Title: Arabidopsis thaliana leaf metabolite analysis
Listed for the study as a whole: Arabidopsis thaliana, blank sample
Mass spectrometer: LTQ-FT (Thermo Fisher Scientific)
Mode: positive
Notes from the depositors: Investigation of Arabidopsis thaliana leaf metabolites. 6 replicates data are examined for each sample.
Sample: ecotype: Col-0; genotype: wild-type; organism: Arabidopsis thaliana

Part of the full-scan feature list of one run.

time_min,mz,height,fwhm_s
3.29,810.968,5.6e3,19
3.32,808.406,1.3e4,46
3.32,609.310,8.4e3,16
3.33,819.418,1.5e4,11
3.33,269.948,7.5e3,21
3.33,609.398,5.4e3,7
3.35,267.951,2.1e4,8
3.35,553.931,1.7e4,29
3.35,397.213,6.5e3,19
3.35,282.003,5.0e3,15
3.35,1101.614,3.2e3,8
3.38,608.269,1.3e4,24
3.40,612.291,4.9e3,5
3.43,610.269,1.8e4,10
3.43,609.312,5.9e3,17
3.43,609.326,3.5e3,9
3.45,1120.671,8.5e3,10
3.45,609.213,3.9e3,13
3.46,280.006,7.0e3,9
3.48,811.894,5.5e3,9
3.49,311.995,2.7e4,10
3.49,810.364,7.2e3,18
3.52,282.003,5.8e3,11
3.52,1103.200,5.5e3,12
3.59,265.954,2.1e4,10
3.59,982.919,7.4e3,10
3.61,625.277,8.4e3,6
3.61,1121.175,6.4e3,5
3.62,810.390,2.4e4,7
3.62,267.951,2.1e4,15
3.62,608.277,4.7e3,9
3.64,821.908,1.9e4,12
3.64,1001.893,1.6e4,9
3.64,222.948,7.4e3,8
3.64,810.365,4.6e3,6
3.65,570.326,1.9e4,12
3.68,1126.691,1.4e4,9
3.70,1141.661,2.2e4,25
3.73,265.954,1.9e4,7
3.75,821.407,2.4e4,17
3.75,1118.725,1.4e4,29
3.76,1001.893,1.4e4,17
3.76,609.333,5.2e3,8
3.81,553.931,1.1e4,13
3.82,311.995,2.8e4,11
3.82,265.954,2.0e4,13
3.82,811.394,8.2e3,12
3.82,397.213,6.2e3,12
3.84,267.951,2.0e4,15
3.84,830.397,7.6e3,13
3.87,570.828,1.1e4,14
3.87,307.996,5.8e3,17
3.89,810.367,8.1e3,8
3.91,311.001,9.6e3,12
3.91,280.006,5.4e3,12
3.91,579.272,4.6e3,12
3.92,1126.690,1.4e4,13
3.92,609.206,1.2e4,10
3.94,819.417,8.2e3,12
3.95,1139.598,4.2e3,5
3.95,224.945,4.0e3,12
3.97,810.969,4.3e3,6
3.98,982.921,1.1e4,15
4.00,609.319,5.0e3,21
4.01,1103.654,7.3e3,11
4.03,269.948,1.1e4,18
4.03,810.328,6.0e3,6
4.06,808.408,1.3e4,23
4.06,609.250,6.8e3,9
4.06,609.314,6.5e3,17
4.08,811.476,1.3e4,8
4.08,811.893,1.1e4,6
4.08,553.584,9.5e3,6
4.08,810.971,6.9e3,5
4.10,810.389,2.7e4,30
4.10,311.995,2.7e4,17
4.10,267.951,2.2e4,12
4.10,570.326,1.8e4,33
4.10,1126.691,7.2e3,8
4.11,265.954,2.0e4,7
4.14,609.342,2.7e3,6
4.22,310.000,1.2e4,9
4.22,811.894,3.8e3,8
4.23,1121.674,9.6e3,8
4.25,812.423,1.8e4,67
4.27,808.406,1.2e4,45
4.27,680.349,7.6e3,7
4.27,282.003,6.0e3,7
4.28,265.954,2.2e4,23
4.28,1126.692,7.4e3,4
4.28,235.181,6.8e3,6
4.28,810.969,3.7e3,9
4.30,810.388,2.7e4,16
4.30,267.951,2.3e4,10
4.30,625.277,8.4e3,8
4.30,609.257,5.5e3,6
4.30,810.860,4.2e3,10
4.31,269.948,7.7e3,13
4.38,1120.671,1.3e4,7
4.39,1141.655,1.2e4,12
